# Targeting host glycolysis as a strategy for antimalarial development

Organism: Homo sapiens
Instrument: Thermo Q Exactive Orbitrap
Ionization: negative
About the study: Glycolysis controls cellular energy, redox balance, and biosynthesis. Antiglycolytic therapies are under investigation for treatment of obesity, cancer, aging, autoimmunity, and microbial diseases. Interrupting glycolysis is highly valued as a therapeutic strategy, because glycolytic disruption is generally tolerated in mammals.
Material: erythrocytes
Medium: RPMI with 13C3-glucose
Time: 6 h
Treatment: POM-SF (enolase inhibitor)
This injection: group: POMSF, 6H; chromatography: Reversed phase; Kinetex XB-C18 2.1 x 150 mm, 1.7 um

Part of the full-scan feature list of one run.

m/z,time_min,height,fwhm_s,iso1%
190.042,1.21,2.4e5,3,-
174.029,1.21,2.1e5,3,-
386.953,1.21,2.0e5,9,-
206.016,1.21,1.9e5,3,-
310.114,1.21,1.9e5,3,-
370.979,1.21,1.6e5,10,-
277.051,1.21,1.4e5,3,-
444.912,1.21,1.2e5,7,-
285.083,1.21,1.2e5,3,-
460.886,1.21,1.2e5,4,-
200.032,1.21,7.9e4,3,-
373.023,1.21,6.7e4,11,-
520.841,1.21,6.2e4,5,-
353.008,1.21,5.8e4,11,-
166.050,1.21,5.7e4,4,-
388.950,1.21,5.1e4,9,-
534.818,1.21,4.6e4,9,-
122.023,1.21,4.6e4,4,-
259.022,1.21,4.0e4,7,-
215.043,1.21,3.7e4,15,-
89.023,1.22,1.4e7,10,-
92.926,1.22,3.5e6,5,-
94.923,1.22,2.3e6,11,-
221.121,1.22,1.7e6,7,8
61.016,1.22,1.2e6,20,3
239.077,1.22,1.1e6,8,5
275.054,1.22,3.7e5,3,-
434.265,1.22,3.1e5,3,27
299.098,1.22,2.5e5,5,-
316.722,1.22,2.3e5,9,-
612.342,1.22,2.2e5,3,-
353.048,1.22,2.1e5,3,-
318.719,1.22,1.7e5,9,-
104.033,1.22,1.6e5,7,-
242.790,1.22,1.6e5,10,-
182.833,1.22,1.6e5,9,-
207.105,1.22,1.4e5,5,-
134.046,1.22,1.4e5,5,-
240.793,1.22,1.2e5,9,-
314.725,1.22,1.2e5,9,-
256.766,1.22,1.2e5,7,-
467.286,1.22,1.2e5,3,-
332.696,1.22,1.2e5,9,-
302.746,1.22,1.1e5,10,-
442.914,1.22,1.1e5,10,-
244.787,1.22,1.0e5,9,-
334.694,1.22,9.8e4,9,-
260.761,1.22,8.9e4,9,-
298.751,1.22,8.6e4,9,-
226.816,1.22,8.3e4,10,-
330.699,1.22,8.1e4,4,-
458.889,1.22,8.1e4,9,-
152.882,1.22,8.0e4,9,-
518.844,1.22,7.8e4,7,-
428.938,1.22,6.8e4,13,-
172.898,1.22,6.6e4,10,-
224.818,1.22,6.5e4,9,-
222.120,1.22,6.4e4,4,-
186.828,1.22,6.1e4,9,-
516.847,1.22,5.6e4,7,-
390.655,1.22,5.4e4,7,-
320.717,1.22,5.3e4,9,-
426.940,1.22,5.3e4,7,-
348.798,1.22,5.1e4,5,-
161.993,1.22,4.7e4,7,-
462.883,1.22,4.6e4,9,-
250.860,1.22,4.2e4,10,-
180.930,1.22,3.8e4,7,-
376.678,1.22,3.7e4,7,-
355.005,1.22,3.6e4,10,-
208.875,1.22,3.6e4,11,-
96.968,1.24,2.1e6,17,-
131.081,1.24,4.6e5,20,7
170.901,1.24,1.8e5,13,-
154.927,1.24,1.5e5,13,-
189.040,1.24,6.9e4,13,-
284.774,1.24,6.4e4,9,-
156.924,1.24,6.1e4,9,-
286.772,1.24,5.2e4,5,-
155.064,1.24,4.9e4,6,-
502.870,1.24,4.9e4,10,-
342.764,1.24,3.7e4,9,-
252.819,1.24,3.5e4,9,-
380.785,1.24,3.5e4,8,-
269.012,1.25,7.1e4,16,-
348.837,1.25,5.9e4,10,-
324.793,1.25,5.8e4,7,-
338.769,1.25,4.3e4,7,-
366.809,1.25,3.9e4,6,-
290.861,1.25,3.9e4,16,-
192.901,1.25,3.8e4,11,-
462.789,1.25,3.4e4,5,-
229.059,1.26,5.0e4,17,-
205.015,1.26,3.8e4,12,-
322.796,1.26,3.5e4,7,-
210.930,1.26,3.0e4,17,-
145.097,1.27,1.4e5,19,-
116.919,1.27,7.1e4,7,-
60.018,1.27,6.9e4,4,-
171.014,1.27,4.5e4,12,-
284.986,1.27,4.4e4,16,-
346.840,1.27,4.3e4,9,-
156.983,1.27,3.9e4,13,-
153.936,1.27,3.7e4,7,-
178.977,1.28,2.3e5,13,-
164.070,1.28,1.8e5,16,-
162.964,1.28,1.1e5,10,-
274.958,1.28,5.9e4,13,-
132.922,1.28,5.3e4,9,-
156.930,1.28,4.5e4,9,-
231.035,1.28,4.1e4,9,-
156.996,1.28,4.0e4,11,-
356.961,1.28,3.8e4,12,-
164.961,1.29,5.0e4,9,-
138.919,1.29,3.0e4,5,-
100.932,1.30,3.9e4,14,-
372.935,1.30,3.3e4,11,-
112.922,1.30,3.1e4,5,-
282.777,1.30,2.6e4,4,-
176.980,1.31,4.8e5,14,13
152.935,1.31,2.3e5,10,-
154.932,1.31,1.6e5,10,-
130.888,1.31,1.3e5,9,-
134.893,1.31,1.2e5,5,-
128.891,1.31,1.1e5,9,-
258.984,1.31,6.5e4,12,-
165.836,1.31,6.3e4,8,-
163.839,1.31,5.7e4,8,-
132.885,1.31,5.0e4,8,-
136.890,1.31,4.1e4,4,-
110.924,1.31,3.6e4,7,-
74.960,1.31,2.7e4,13,-
104.033,1.34,1.2e5,10,-
220.046,1.35,2.5e4,4,-
291.007,1.36,2.6e4,5,-
73.019,1.37,3.0e4,10,-
125.023,1.37,2.8e4,3,-
87.035,1.37,2.6e4,4,-
152.917,1.38,4.6e4,10,-
531.022,1.38,2.7e4,3,-
240.991,1.38,2.6e4,4,-
229.023,1.38,2.3e4,5,-
401.097,1.39,3.1e4,5,-
125.016,1.39,2.6e4,5,-
136.943,1.40,5.5e4,10,-
275.047,1.40,5.5e4,8,-
156.996,1.40,3.9e4,5,-
230.046,1.40,3.9e4,4,-
340.064,1.40,3.8e4,5,-
338.968,1.40,3.8e4,7,-
516.950,1.40,3.6e4,3,-
192.957,1.40,3.3e4,14,-
337.974,1.40,3.1e4,3,-
256.965,1.40,2.9e4,4,-
156.026,1.40,2.8e4,6,-
500.976,1.40,2.6e4,3,-
476.932,1.40,2.5e4,3,-
159.991,1.40,2.3e4,7,-
78.984,1.42,1.8e6,8,-
188.045,1.42,1.7e5,5,-
198.074,1.42,1.7e5,5,-
204.019,1.42,1.4e5,6,-
434.265,1.42,1.1e5,6,29
396.979,1.42,8.0e4,6,-
259.073,1.42,5.9e4,10,-
190.042,1.42,5.4e4,4,-
478.982,1.42,5.3e4,6,-
262.069,1.42,5.3e4,4,-
253.999,1.42,3.9e4,4,-
365.031,1.42,3.0e4,8,-
280.042,1.42,2.8e4,5,-
463.009,1.42,2.7e4,4,-
382.963,1.42,2.7e4,3,-
354.943,1.42,2.7e4,5,-
532.924,1.42,2.6e4,4,-
473.307,1.42,2.1e4,5,-
163.039,1.42,1.9e4,4,-
180.975,1.42,1.6e4,5,-
212.089,1.43,5.7e5,4,9
283.028,1.43,2.5e5,16,16
178.971,1.43,1.8e5,20,-
313.160,1.43,1.2e5,3,-
310.150,1.43,1.0e5,3,-
160.988,1.43,9.1e4,7,-
381.005,1.43,8.6e4,8,-
176.962,1.43,8.1e4,6,-
294.960,1.43,5.2e4,5,-
141.011,1.43,5.1e4,12,-
181.008,1.43,4.5e4,6,-
246.020,1.43,4.2e4,4,-
166.050,1.43,3.7e4,6,-
162.946,1.43,3.5e4,7,-
236.065,1.43,3.3e4,4,-
298.931,1.43,3.3e4,6,-
310.067,1.43,3.2e4,4,-
310.934,1.43,3.2e4,3,-
132.011,1.43,2.7e4,6,-
117.073,1.43,2.5e4,5,-
277.033,1.43,2.2e4,6,-
241.074,1.43,2.2e4,4,-
180.065,1.44,8.8e5,5,-
154.061,1.44,8.7e5,17,-
228.064,1.44,5.7e5,4,9
299.002,1.44,2.6e5,8,14
148.042,1.44,2.4e5,6,-
194.945,1.44,1.9e5,9,-
114.979,1.44,1.6e5,7,-
97.039,1.44,1.5e5,71,-
214.048,1.44,1.5e5,5,-
60.017,1.44,1.0e5,11,-
278.043,1.44,9.6e4,4,-
158.969,1.44,7.7e4,6,-
314.905,1.44,6.1e4,6,-
196.982,1.44,6.1e4,4,-
206.016,1.44,5.6e4,6,-
218.022,1.44,5.5e4,4,-
375.248,1.44,4.2e4,6,-
216.928,1.44,4.2e4,7,-
299.137,1.44,3.8e4,4,-
146.971,1.44,3.8e4,13,-
283.163,1.44,3.7e4,3,-
278.928,1.44,3.6e4,3,-
330.879,1.44,3.6e4,4,-
178.050,1.44,3.5e4,4,-
278.986,1.44,3.5e4,4,-
164.956,1.44,3.4e4,7,-
90.934,1.44,3.2e4,11,-
276.949,1.44,2.9e4,4,-
454.237,1.44,2.3e4,3,-
553.662,1.44,2.1e4,4,-
130.086,1.45,8.4e6,5,7
115.919,1.45,6.5e5,5,-
161.099,1.45,2.3e5,4,-
130.943,1.45,1.7e5,4,-
266.020,1.45,6.6e4,4,-
250.046,1.45,3.6e4,4,-
170.078,1.45,3.6e4,5,-
370.075,1.45,3.6e4,4,-
134.924,1.45,3.3e4,13,-
180.930,1.45,3.3e4,9,-
373.209,1.45,3.2e4,4,-
248.054,1.45,3.2e4,4,-
113.925,1.45,3.1e4,5,-
241.017,1.45,3.0e4,5,-
240.076,1.45,2.6e4,6,-
128.994,1.45,2.5e4,4,-
262.032,1.45,1.6e4,10,-
201.024,1.46,4.7e6,8,10
187.009,1.46,6.7e5,19,-
78.957,1.46,5.7e5,27,-
159.014,1.46,4.0e5,10,12
189.006,1.46,1.1e5,7,-
85.039,1.46,7.9e4,23,-
188.009,1.46,7.3e4,7,-
276.937,1.46,7.1e4,5,-
258.083,1.46,4.8e4,4,-
134.969,1.46,3.7e4,13,-
157.034,1.46,3.6e4,7,-
274.096,1.46,3.3e4,4,-
259.022,1.46,3.2e4,15,-
154.914,1.46,3.2e4,10,-
98.972,1.46,2.8e4,9,-
256.991,1.46,2.5e4,4,-
252.892,1.46,2.2e4,4,-
174.001,1.46,2.2e4,11,-
230.088,1.46,2.1e4,11,-
270.003,1.46,2.0e4,4,-
329.021,1.46,2.0e4,4,-
262.921,1.46,1.4e4,4,-
60.015,1.47,2.8e6,5,-
178.959,1.47,1.5e5,5,-
172.993,1.47,7.6e4,7,-
343.036,1.47,6.5e4,6,-
347.039,1.47,6.1e4,13,31
144.998,1.47,5.6e4,7,-
160.934,1.47,4.9e4,11,-
232.902,1.47,4.7e4,6,-
260.963,1.47,3.5e4,7,-
349.046,1.47,3.2e4,11,-
301.026,1.47,3.0e4,5,-
176.935,1.47,2.7e4,8,-
220.970,1.47,1.7e4,4,-
96.965,1.47,1.6e4,8,-
238.981,1.49,9.1e4,7,-
117.003,1.49,5.6e4,11,-
133.013,1.49,2.0e4,19,-
174.946,1.49,1.8e4,11,-
164.943,1.49,1.8e4,5,-
118.950,1.49,1.7e4,5,-
303.023,1.49,1.5e4,7,-
147.029,1.49,1.5e4,31,-
224.965,1.49,1.5e4,5,-
320.971,1.49,1.3e4,5,-
94.979,1.50,1.9e6,3,1
220.997,1.50,7.9e4,9,-
236.991,1.50,6.7e4,13,-
346.055,1.50,5.1e4,14,-
65.956,1.50,4.8e4,15,-
206.981,1.50,2.5e4,6,-
214.918,1.50,2.3e4,7,-
198.944,1.50,2.2e4,8,-
150.888,1.50,2.1e4,11,-
196.934,1.50,1.9e4,7,-
335.974,1.50,1.7e4,7,-
222.994,1.50,1.3e4,4,-
78.984,1.51,2.3e6,6,1
63.961,1.51,8.1e5,16,-
105.018,1.51,3.1e4,11,-
222.976,1.51,1.6e4,6,-
118.977,1.51,1.6e4,13,-
210.900,1.51,1.5e4,5,-
255.945,1.51,1.3e4,5,-
121.990,1.51,1.2e4,4,-
118.990,1.51,1.1e4,3,-
60.015,1.53,1.6e6,5,-
96.958,1.53,1.0e5,9,-
117.995,1.53,5.9e4,7,-
80.963,1.53,3.1e4,7,-
93.971,1.53,2.5e4,7,-
95.951,1.53,2.0e4,5,-
79.984,1.53,1.9e4,9,-
163.886,1.53,1.9e4,6,-
125.961,1.53,1.8e4,5,-
109.990,1.53,1.8e4,7,-
95.978,1.53,1.6e4,16,-
94.979,1.54,1.8e6,5,1
178.910,1.54,1.4e5,8,-
119.974,1.54,1.8e4,5,-
136.006,1.54,1.4e4,5,-
179.910,1.55,1.7e4,8,-
219.006,1.55,8.9e3,40,-
116.927,1.56,2.2e6,47,-
96.968,1.56,1.7e6,7,-
134.893,1.56,1.1e6,44,-
158.938,1.56,1.9e5,13,-
216.853,1.56,1.5e5,9,-
213.907,1.56,4.2e4,31,-
159.938,1.56,3.5e4,13,-
212.910,1.56,3.3e4,30,-
307.046,1.56,2.9e4,8,-
217.853,1.56,2.7e4,9,-
196.894,1.56,2.4e4,17,-
288.076,1.56,2.2e4,6,-
254.958,1.56,2.2e4,21,-
278.043,1.56,2.2e4,4,-
174.933,1.56,2.2e4,16,-
214.858,1.56,1.9e4,7,-
246.065,1.56,1.0e4,3,-
190.985,1.56,1.0e4,5,-
163.039,1.56,9.7e3,10,-
156.943,1.56,9.5e3,5,-
180.065,1.58,4.4e5,7,9
130.081,1.58,3.0e4,5,-
306.049,1.58,1.6e4,10,-
144.065,1.58,1.5e4,15,-
262.069,1.58,1.3e4,5,-
138.889,1.58,1.2e4,23,-
553.663,1.58,1.1e4,4,-
60.015,1.59,1.6e6,5,-
196.060,1.59,1.6e4,9,-
118.931,1.59,9.8e3,15,-
173.081,1.59,8.9e3,5,-
146.081,1.60,1.2e4,8,-
68.012,1.61,1.3e6,12,-
75.007,1.61,6.1e5,12,-
72.991,1.61,3.4e5,8,-
125.927,1.61,1.0e4,28,-
85.003,1.63,6.4e5,9,-
373.209,1.63,2.0e4,12,-
170.027,1.63,9.2e3,6,-
60.015,1.64,1.5e6,3,-
83.023,1.64,9.4e5,3,-
60.016,1.67,1.2e6,3,-
68.014,1.67,1.7e4,6,-
74.023,1.68,2.3e5,9,-
178.050,1.68,2.8e4,12,-
60.015,1.69,1.4e6,8,-
116.042,1.69,9.1e3,8,-
188.971,1.69,9.0e3,50,-
68.012,1.71,1.3e6,8,-
83.023,1.71,1.1e6,5,-
111.043,1.71,9.5e3,54,-
85.003,1.72,7.1e5,8,-
98.023,1.72,5.9e5,20,-
136.050,1.75,7.4e4,16,-
75.007,1.77,6.8e5,8,-
60.016,1.80,1.3e6,2,-
83.023,1.80,1.0e6,3,-
147.040,1.80,8.9e3,12,-
138.054,1.83,1.6e5,13,8
202.028,1.83,1.5e4,27,-
97.028,1.83,8.9e3,13,-
60.016,1.84,1.2e6,4,-
182.045,1.84,1.1e4,13,-
60.015,1.87,1.3e6,7,-
68.012,1.87,1.3e6,7,-
83.023,1.87,1.0e6,6,-
85.003,1.87,7.3e5,7,-
75.007,1.87,6.9e5,4,-
91.028,1.87,8.7e4,25,-
